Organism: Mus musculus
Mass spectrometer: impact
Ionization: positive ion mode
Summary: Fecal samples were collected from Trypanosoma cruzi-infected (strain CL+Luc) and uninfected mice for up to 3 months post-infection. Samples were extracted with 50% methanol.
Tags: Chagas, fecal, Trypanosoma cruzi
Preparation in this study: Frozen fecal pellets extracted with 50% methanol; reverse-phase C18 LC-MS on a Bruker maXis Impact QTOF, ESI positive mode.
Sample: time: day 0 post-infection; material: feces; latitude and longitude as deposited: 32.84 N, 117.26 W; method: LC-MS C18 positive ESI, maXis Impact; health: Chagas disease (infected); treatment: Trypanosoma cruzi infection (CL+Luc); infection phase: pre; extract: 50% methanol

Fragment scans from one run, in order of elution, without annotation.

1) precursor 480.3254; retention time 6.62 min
Product m/z	Intensity
308.2971	100
309.3009	25
310.3036	2

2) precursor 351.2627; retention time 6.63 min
Product m/z	Intensity
123.0482	100
124.0504	6
135.1221	3
137.0641	8
149.0612	3
305.2503	8
333.2443	14

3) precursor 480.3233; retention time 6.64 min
Product m/z	Intensity
107.0894	2
151.0792	9
165.0930	4
177.0945	2
308.2972	100
309.2999	30
333.2403	4
339.2925	8
340.2939	2
478.3383	3

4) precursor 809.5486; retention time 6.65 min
Product m/z	Intensity
131.0740	66
132.0780	19
496.3357	18
518.3249	26
737.5003	100
738.5030	37

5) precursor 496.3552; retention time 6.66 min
Product m/z	Intensity
86.1013	6
104.1113	23
125.0036	7
184.0769	100
185.0798	6
258.1133	3
313.2764	5
478.3313	4

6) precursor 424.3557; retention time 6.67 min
Product m/z	Intensity
81.0748	4
85.0334	100
93.0742	6
95.0903	4
107.0914	5
109.1052	4
119.0886	5
121.1055	7
123.1213	8
133.1058	13
135.1194	7
137.1362	7
144.1070	21
149.0986	6
149.1371	8
151.0785	16
157.0527	6
161.1365	5
165.0941	9
175.1528	8
184.0772	14
191.0364	7
191.1096	8
253.2006	4
263.2386	4
317.1750	5
335.1924	22
353.2017	13

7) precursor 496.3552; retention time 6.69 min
Product m/z	Intensity
86.1014	6
104.1115	25
125.0038	7
184.0769	100
185.0800	7
258.1130	3
313.2769	5
478.3315	4

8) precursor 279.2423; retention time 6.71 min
Product m/z	Intensity
67.0591	32
79.0601	15
81.0744	100
82.0776	6
91.0589	7
93.0751	14
95.0522	6
95.0903	90
96.0947	7
105.0746	11
107.0902	19
108.0933	5
109.1055	33
117.0747	8
119.0870	8
121.1049	20
123.1206	10
131.0899	13
135.1207	9
145.1019	8
147.1221	9
149.1022	5
149.1369	9
159.1207	9
163.1494	5
173.1364	8
184.0771	7
187.1537	6

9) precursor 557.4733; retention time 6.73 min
Product m/z	Intensity
95.0916	60
97.0336	33
119.0896	61
123.1211	33
145.1065	44
147.1217	34
149.1378	38
161.1363	50
173.1361	37
175.1505	81
187.1520	51
189.1674	29
199.1527	38
201.1664	30
231.2139	35
241.0735	40
245.2306	42
265.2239	36
279.2353	42
289.2157	33
303.2316	40
305.2477	30
317.2486	46
423.3267	32
521.4361	88
522.4403	41
539.4469	100
540.4560	40

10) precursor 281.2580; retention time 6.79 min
Product m/z	Intensity
67.0597	21
69.0750	26
79.0589	24
81.0741	80
83.0902	33
91.0581	18
93.0743	41
95.0902	100
97.0691	14
97.1056	37
105.0736	28
107.0891	48
109.1050	54
111.0847	14
119.0894	38
121.1053	42
123.1202	21
133.1043	44
135.1207	42
137.1362	15
147.1210	26
149.1351	27
151.1161	16
161.1356	24
163.1517	19
175.1522	15
189.1673	15
245.2296	17

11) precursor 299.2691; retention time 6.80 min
Product m/z	Intensity
69.0757	26
79.0593	18
81.0747	67
83.0903	49
91.0595	25
93.0744	40
95.0902	100
97.0691	16
97.1056	47
105.0735	29
107.0900	49
109.1053	63
111.0848	17
111.1209	18
119.0894	44
121.1054	62
123.1207	28
133.1048	64
135.1204	41
137.1366	19
147.1211	55
149.1362	35
161.1355	31
163.1514	25
175.1515	27
189.1670	15
245.2294	17
263.2397	19

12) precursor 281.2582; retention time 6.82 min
Product m/z	Intensity
67.0604	13
69.0754	23
79.0597	19
81.0751	60
83.0905	34
91.0596	22
93.0746	38
95.0903	100
97.0687	10
97.1052	31
105.0741	31
107.0900	41
109.1055	55
111.0837	11
119.0897	35
121.1052	38
123.1206	15
133.1053	45
135.1216	27
137.1005	14
139.1156	10
147.1211	34
149.1370	21
161.1367	25
163.1525	10
175.1513	15
189.1677	9
245.2283	10

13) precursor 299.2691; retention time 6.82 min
Product m/z	Intensity
67.0601	15
69.0748	25
79.0588	27
81.0748	92
83.0904	53
91.0586	25
93.0746	42
95.0905	100
97.0685	17
97.1060	48
105.0743	31
107.0899	51
109.1055	71
111.0838	13
119.0898	47
121.1050	53
123.1215	28
133.1049	49
135.1207	50
137.1362	17
147.1203	42
149.1373	30
151.1161	12
161.1371	29
163.1520	21
175.1517	20
189.1680	12
245.2304	14

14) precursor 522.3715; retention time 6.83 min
Product m/z	Intensity
86.1014	4
104.1115	25
125.0039	6
184.0770	100
185.0802	6
258.1129	3
339.2917	4
504.3475	5

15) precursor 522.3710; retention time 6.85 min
Product m/z	Intensity
86.1016	4
104.1115	23
125.0043	6
184.0771	100
185.0796	6
258.1131	3
339.2942	4
504.3463	5

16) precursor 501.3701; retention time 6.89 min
Product m/z	Intensity
131.0760	5
230.0806	6
439.3244	6
498.3639	11
499.3760	100

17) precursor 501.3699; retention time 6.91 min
Product m/z	Intensity
205.1081	8
208.0677	10
477.2668	9
481.3688	10
498.3063	10
498.3465	13
499.3352	25
499.3769	100

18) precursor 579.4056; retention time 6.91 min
Product m/z	Intensity
109.1050	11
135.1208	12
141.0220	51
147.1205	10
149.1347	9
159.0329	9
161.1380	11
175.1516	8
179.1829	10
187.1514	13
189.1669	8
201.1671	11
203.1832	9
205.1633	8
215.1842	7
241.1975	28
255.2138	17
257.2275	8
259.2112	13
273.2281	7
283.2419	8
301.2558	8
311.2232	8
367.3386	100
368.3429	30
385.3490	53
386.3532	15
577.3636	21

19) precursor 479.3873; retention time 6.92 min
Product m/z	Intensity
81.0735	10
95.0905	14
97.1063	10
104.1112	32
121.1017	9
123.1206	21
125.0030	15
135.1238	7
137.1373	19
149.1361	14
161.1342	9
163.1143	8
165.0948	100
166.0969	13
177.0924	13
181.0298	10
184.0770	32
185.1354	10
191.1102	17
203.1109	14
205.1245	19
217.1244	9
231.1403	29
232.1434	8
240.1036	13
356.1562	8
425.3490	24
433.2402	9

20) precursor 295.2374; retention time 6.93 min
Product m/z	Intensity
67.0594	22
79.0594	32
81.0389	88
81.0752	44
83.0542	22
91.0585	31
93.0748	50
95.0532	43
95.0895	23
105.0498	10
105.0734	35
107.0898	44
109.0682	17
109.1043	25
119.0885	18
121.1045	18
123.1218	12
125.0994	10
133.1052	45
135.1210	16
145.1048	11
147.1201	24
151.1158	100
161.1347	20
165.1311	62
179.1455	14
249.2236	19
277.2183	28

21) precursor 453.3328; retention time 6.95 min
Product m/z	Intensity
95.0885	22
109.1030	10
115.0404	100
119.0903	14
121.1053	12
123.1201	9
133.1051	27
137.0643	15
149.0143	10
149.1032	9
151.0789	14
159.1196	12
165.0958	54
198.1299	19
205.1254	9
239.1405	9
361.2705	18
389.2099	9

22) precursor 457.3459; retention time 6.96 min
Product m/z	Intensity
107.0892	11
109.1075	12
119.0888	8
121.1037	9
123.1213	8
133.1060	12
135.1200	28
137.0983	9
147.1210	12
149.0967	9
149.1380	10
151.0782	32
153.1311	9
159.1210	16
165.0948	100
166.0968	19
167.0737	10
171.1218	8
175.1159	9
177.0942	8
187.1168	9
189.0957	10
191.1120	12
203.1857	13
205.1254	31
231.1400	11
454.3224	26
455.2768	26

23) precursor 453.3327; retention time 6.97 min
Product m/z	Intensity
81.0756	25
93.0730	20
105.0744	16
107.0909	18
109.1071	16
115.0410	28
133.1055	16
135.1217	20
137.0622	14
137.0995	18
149.0988	21
151.0788	37
161.1365	17
165.0951	100
175.1546	18
191.1073	24
203.1123	18
205.1268	39
217.1258	27
317.2503	34
357.2841	26
397.2758	23

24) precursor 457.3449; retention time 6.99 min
Product m/z	Intensity
81.0745	6
95.0889	5
107.0931	7
121.1054	7
123.1204	11
133.1050	6
135.1220	14
137.0983	5
145.1053	7
149.1006	11
151.0806	19
161.0987	5
161.1364	5
165.0950	100
166.0984	11
173.1349	7
175.1182	5
175.1520	8
190.0984	5
191.1096	19
203.1091	15
205.1261	21
231.1400	8
239.1456	5
389.2192	6
454.3156	7
455.2795	8
455.3204	7

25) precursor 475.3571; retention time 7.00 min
Product m/z	Intensity
93.0726	4
95.0893	8
107.0897	8
109.1070	5
119.0901	5
121.1060	7
123.1197	5
133.1057	8
135.1216	9
145.1064	4
147.1201	7
149.1006	5
149.1376	5
159.1219	4
165.0951	100
166.0977	13
177.0949	5
185.1345	4
189.0947	6
191.1095	8
203.1112	10
203.1814	6
205.1255	22
206.1282	5
216.1190	4
217.1265	5
231.1413	14
243.1390	6

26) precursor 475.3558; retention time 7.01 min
Product m/z	Intensity
81.0754	5
93.0738	5
95.0895	4
107.0896	7
109.1046	9
119.0901	6
121.1058	6
123.1201	6
133.1064	5
135.1208	11
137.1011	4
147.1201	8
149.0980	5
165.0948	100
166.0977	8
175.1504	6
177.0949	4
179.1137	4
189.1006	5
191.1096	9
203.1092	10
203.1475	5
205.1253	22
217.1238	7
231.1408	28
232.1439	5
243.1421	8
439.3269	5

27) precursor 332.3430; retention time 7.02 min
Product m/z	Intensity
91.0581	66
165.0903	6
240.2249	6
240.2711	100
241.2772	11

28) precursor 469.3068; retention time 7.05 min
Product m/z	Intensity
98.9881	28
109.1071	3
117.0014	3
121.1036	3
134.9844	3
135.1157	3
155.0143	100
173.0251	6
226.1455	2
229.0500	8
290.1351	3
337.2761	7
346.2079	6
371.2979	7
429.2972	6
466.3040	2
467.3001	4
467.7914	2

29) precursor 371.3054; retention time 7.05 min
Product m/z	Intensity
81.0756	36
93.0742	27
95.0905	36
105.0739	26
107.0893	38
109.1050	45
119.0895	41
121.1066	43
133.1057	72
135.1208	56
145.1066	31
147.1210	100
149.1366	64
159.1202	34
161.1360	76
163.1525	29
175.1516	51
177.1303	24
187.1536	28
201.1674	29
203.1456	26
215.1824	55
229.1986	30
235.1701	26
243.2123	32
261.1882	48
275.2030	24
321.2578	26

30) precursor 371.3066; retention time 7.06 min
Product m/z	Intensity
81.0750	35
93.0747	39
95.0906	69
105.0740	38
107.0898	64
109.1054	68
115.0799	33
119.0901	60
121.1046	87
133.1058	87
135.1205	93
145.1052	34
147.1203	85
149.1358	63
159.1206	47
161.1363	100
163.1517	44
175.1513	54
187.1522	38
201.1675	41
203.1466	25
211.1505	32
215.1822	73
229.1608	30
229.1977	27
261.1873	43
275.2027	38
339.2710	29

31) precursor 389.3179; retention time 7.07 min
Product m/z	Intensity
81.0749	18
95.0901	23
107.0899	28
109.1057	26
119.0900	27
121.1051	29
133.1049	31
135.1205	49
147.1209	47
149.1367	38
159.1207	22
161.1357	34
163.1517	19
173.1363	17
175.1523	29
177.1313	18
187.1512	20
189.1665	16
201.1672	24
211.1514	15
215.1827	39
229.1982	21
243.2149	18
261.1877	19
321.2602	20
339.2715	18
371.2967	100
372.3003	25

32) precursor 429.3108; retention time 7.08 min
Product m/z	Intensity
85.0336	58
93.0736	80
95.0913	58
109.1052	46
110.1080	56
113.0036	48
119.0898	100
151.0809	58
161.1378	50
163.0798	50
163.1516	53
175.1517	47
203.1786	49
321.2696	51
371.2936	89
373.3110	50
390.2710	68
399.2702	53
399.7768	54
413.2433	57
413.3433	58

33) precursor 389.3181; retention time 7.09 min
Product m/z	Intensity
93.0746	23
95.0898	37
105.0741	23
107.0897	33
109.1049	27
119.0898	32
121.1055	47
133.1046	43
135.1205	65
147.1202	54
149.1001	22
149.1358	43
159.1209	26
161.1366	49
163.1521	24
173.1360	20
175.1513	29
177.1309	20
187.1512	22
201.1670	31
211.1522	19
215.1827	46
229.1618	18
229.1983	18
261.1881	20
321.2611	19
371.2963	100
372.3006	23

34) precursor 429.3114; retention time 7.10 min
Product m/z	Intensity
85.0337	63
95.0913	56
109.1036	63
121.1038	90
133.1042	100
135.1211	85
151.0813	60
161.1367	83
169.0279	55
173.1398	65
175.1541	63
189.1655	60
191.1039	63
411.3274	65
426.3562	77

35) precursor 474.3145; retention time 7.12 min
Product m/z	Intensity
105.0759	11
107.0936	11
109.1049	13
131.0733	20
133.1073	14
135.1217	21
159.1208	9
165.0944	35
180.0762	12
181.0864	9
188.1467	10
194.1061	10
201.0990	33
203.1149	14
205.1275	14
223.1291	15
230.1197	31
259.1412	11
299.1547	10
301.2303	14
353.2062	13
409.2693	9
438.2903	100
438.7911	48
439.3043	11
471.2559	14
471.3351	11
472.3195	10

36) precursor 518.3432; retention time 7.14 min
Product m/z	Intensity
87.0473	52
103.0442	77
104.1114	53
117.0960	43
175.1345	50
184.0780	100
331.2035	37
482.3016	44
482.8170	36
515.3329	80
515.3759	55
516.3379	58

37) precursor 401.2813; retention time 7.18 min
Product m/z	Intensity
81.0745	3
107.0895	4
121.1039	4
123.0860	3
123.1206	2
133.1072	3
135.0823	2
135.1213	8
147.1205	4
149.1006	3
151.0790	100
152.0829	10
177.0954	9
177.1348	3
189.0938	6
191.1092	29
192.1141	6
195.1412	4
205.1272	17
340.3532	2

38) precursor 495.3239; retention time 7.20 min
Product m/z	Intensity
98.9876	32
104.1116	5
109.1063	8
137.0047	5
155.0145	100
156.0186	10
165.0949	6
173.0227	12
175.1356	7
184.0768	14
229.0504	9
263.1207	5
329.2077	5
331.1704	5
353.2029	6
447.2608	5
460.3046	5
467.3090	5
479.3469	5
493.2553	8
493.2928	15

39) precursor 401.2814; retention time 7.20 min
Product m/z	Intensity
93.0758	3
107.0866	3
109.1072	5
119.0870	3
121.1034	4
135.0863	5
135.1184	4
145.1055	3
149.1357	5
151.0792	100
152.0821	12
173.1360	3
176.0815	3
177.0938	8
189.0966	5
191.1086	28
192.1135	5
203.1084	7
203.1824	3
205.1255	10
213.1669	3
340.3633	4

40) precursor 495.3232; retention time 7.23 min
Product m/z	Intensity
81.0790	4
98.9868	32
147.1206	7
155.0142	100
156.0165	8
165.0933	6
173.0257	12
184.0770	18
229.0489	8
460.3119	5
467.3113	4
477.3064	5
493.3006	16

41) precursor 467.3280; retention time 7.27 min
Product m/z	Intensity
111.0842	3
151.0787	10
193.1245	3
194.1306	7
226.0975	3
296.1737	2
316.2272	2
317.2485	100
318.2538	23
319.2579	3
357.2259	3
464.3160	3
465.2362	2
465.3005	11

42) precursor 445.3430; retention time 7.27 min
Product m/z	Intensity
95.0902	2
109.1052	3
123.0843	3
123.1203	3
135.1205	4
149.1357	4
151.0791	100
152.0827	11
153.1324	4
165.0942	4
177.0939	6
189.0938	2
191.1101	25
192.1130	3
203.1086	2
205.1265	9
206.1306	3
217.1258	3
231.1414	3

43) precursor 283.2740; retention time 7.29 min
Product m/z	Intensity
67.0600	23
69.0760	44
79.0592	44
81.0750	65
83.0902	100
85.1066	16
93.0741	80
95.0899	83
97.0692	68
97.1052	76
101.0623	16
107.0899	84
109.1060	55
111.0846	35
111.1209	24
121.1056	95
122.1062	17
123.1206	20
125.1004	17
135.1209	99
136.1241	15
139.1162	38
149.1363	90
153.1295	21
163.1519	47
167.1463	18
177.1686	26
191.1833	16

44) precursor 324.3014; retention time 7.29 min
Product m/z	Intensity
62.0650	17
67.0592	23
69.0751	12
79.0594	17
81.0748	81
83.0903	12
91.0595	18
93.0738	33
95.0902	94
97.0688	10
105.0744	21
107.0891	21
109.1046	49
119.0894	22
121.1052	21
123.1199	17
133.1043	27
135.1203	15
137.1360	12
147.1207	26
149.1359	10
161.1351	16
163.1508	11
175.1516	12
245.2297	9
263.2408	12
306.2819	100
307.2690	34

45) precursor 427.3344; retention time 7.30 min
Product m/z	Intensity
95.0906	2
109.1062	3
119.0889	2
123.0847	2
123.1189	2
135.1203	3
151.0793	100
152.0820	10
165.0934	4
177.0948	4
191.1096	17
192.1145	3
203.1055	2
205.1255	12
339.2235	5
357.2336	2

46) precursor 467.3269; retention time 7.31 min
Product m/z	Intensity
194.1314	10
295.1652	6
317.2469	100
318.2511	19
465.2982	25

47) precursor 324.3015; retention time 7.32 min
Product m/z	Intensity
62.0661	16
67.0598	30
69.0757	11
79.0595	22
81.0747	71
83.0907	10
91.0586	19
93.0745	28
95.0900	100
96.0933	7
98.0651	10
105.0740	16
107.0899	20
109.1055	53
119.0895	19
121.1050	22
123.1208	17
133.1054	22
135.1207	13
137.1366	10
147.1206	15
149.1369	8
161.1366	12
186.2248	19
245.2300	7
263.2388	9
306.2819	73
307.2682	21

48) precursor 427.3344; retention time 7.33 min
Product m/z	Intensity
93.0735	3
95.0899	7
109.1029	4
113.0034	8
123.1227	4
133.1033	5
135.0861	3
135.1219	4
137.1357	3
151.0791	100
152.0839	8
153.0591	4
165.0950	9
169.0316	9
189.1706	3
191.1091	22
203.1873	4
205.1243	6
243.2145	3
313.2783	9
314.2814	4
357.2326	3
362.2406	3

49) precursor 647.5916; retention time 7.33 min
Product m/z	Intensity
62.0645	3
109.1040	3
117.0948	2
133.0904	2
161.1357	2
245.2325	4
263.2378	5
306.2795	4
307.2677	6
321.2439	3
324.2928	100
325.2957	22
346.2740	15
347.2758	4
645.4330	3

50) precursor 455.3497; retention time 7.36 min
Product m/z	Intensity
95.0897	15
109.1027	21
115.0405	100
119.0885	12
121.1053	20
123.1197	14
151.0757	15
165.0949	17
191.1101	11
363.2888	25

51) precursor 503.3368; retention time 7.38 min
Product m/z	Intensity
117.0938	7
131.0765	11
164.0420	9
230.1227	11
327.1685	7
467.3113	100
467.8129	41
468.3137	20
500.3729	10
501.3240	11
501.3573	17
